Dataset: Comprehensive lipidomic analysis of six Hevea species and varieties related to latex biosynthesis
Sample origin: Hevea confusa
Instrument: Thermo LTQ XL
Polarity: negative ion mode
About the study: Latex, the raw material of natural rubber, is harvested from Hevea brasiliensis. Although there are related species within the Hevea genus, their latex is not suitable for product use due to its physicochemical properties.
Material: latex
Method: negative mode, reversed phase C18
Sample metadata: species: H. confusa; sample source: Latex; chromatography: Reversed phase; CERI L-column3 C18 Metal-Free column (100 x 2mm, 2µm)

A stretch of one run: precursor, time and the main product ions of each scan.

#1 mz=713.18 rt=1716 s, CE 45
121.41,13|124.31,16|129.22,14|150.28,18|152.03,15|160.84,17|257.35,18|260.49,15|272.38,16|278.82,14|338.14,14|489.78,16|520.12,13|567.91,14|619.61,15|659.59,14|669.19,23|713.18,100

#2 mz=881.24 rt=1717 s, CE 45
101.39,22|112.66,21|125.65,20|127.58,28|135.87,21|146.25,23|228.50,22|237.81,24|256.02,22|271.35,19|304.02,22|420.65,22|480.72,25|546.32,23|648.90,24|768.94,21|838.61,23|881.23,100

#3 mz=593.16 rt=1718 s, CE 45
109.69,18|118.15,20|201.45,20|202.53,19|373.13,20|395.25,19|469.03,18|561.30,21|581.72,21|593.16,100

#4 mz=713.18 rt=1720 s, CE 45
106.81,15|125.87,13|138.24,10|146.64,13|150.10,11|157.20,12|162.82,12|225.75,11|253.92,12|361.13,11|669.19,31|711.18,13|713.18,100

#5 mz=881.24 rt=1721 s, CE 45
107.65,18|115.56,22|129.97,19|139.40,18|145.18,23|147.44,20|158.49,21|160.11,18|207.31,21|207.55,21|219.63,21|294.22,21|297.42,20|370.53,19|407.09,22|462.84,21|475.97,21|568.63,20|633.44,19|703.93,17|781.24,18|881.24,100

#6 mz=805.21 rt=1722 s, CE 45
138.49,27|145.25,30|193.19,31|218.17,28|222.38,26|224.09,25|279.13,31|285.49,29|304.16,29|332.40,29|362.16,26|378.92,30|393.29,29|440.96,28|466.01,30|517.47,31|746.34,30|805.21,100

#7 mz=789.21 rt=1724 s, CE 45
109.07,10|110.32,12|125.09,10|151.66,11|328.36,10|381.78,9|394.79,13|764.02,12|789.21,100

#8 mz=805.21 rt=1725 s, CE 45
104.27,30|111.89,31|134.74,29|142.41,33|143.78,29|158.50,31|165.88,28|169.14,28|193.58,32|308.49,31|351.15,34|444.15,26|597.54,31|614.29,32|777.36,34|783.82,33|805.21,100

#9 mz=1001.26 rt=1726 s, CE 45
101.93,72|104.37,68|122.67,66|124.11,81|130.91,74|147.91,79|152.04,86|166.41,74|169.49,90|187.47,100|194.31,75|215.15,68|257.53,75|272.61,75|365.59,74|401.02,76|408.04,75|423.59,72|438.51,80|446.33,72|446.39,81|464.16,71|472.74,88|574.21,89|583.51,84|584.14,82|594.78,68|616.87,73|707.89,79|839.75,74|897.91,80

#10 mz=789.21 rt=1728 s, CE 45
105.39,7|114.28,8|116.61,9|121.35,8|122.81,7|145.42,9|174.37,9|175.84,9|191.64,8|219.85,9|230.70,10|254.43,8|331.54,7|340.30,8|364.88,9|370.51,8|382.29,10|384.28,10|439.06,10|455.29,8|473.08,9|489.43,9|554.40,9|596.77,8|609.03,9|708.49,9|789.21,100

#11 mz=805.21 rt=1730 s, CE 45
113.93,30|135.50,26|160.78,23|198.20,24|211.37,28|223.14,32|227.02,25|241.43,25|285.41,23|295.24,26|306.70,24|311.11,31|339.48,26|432.93,25|455.66,33|511.10,29|697.57,25|805.22,100

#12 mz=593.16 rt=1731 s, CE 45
104.77,23|120.55,20|135.14,19|157.20,24|185.29,22|186.51,23|217.52,21|219.16,27|261.40,24|321.02,26|353.93,22|492.83,21|516.60,20|527.53,19|527.87,25|593.16,100
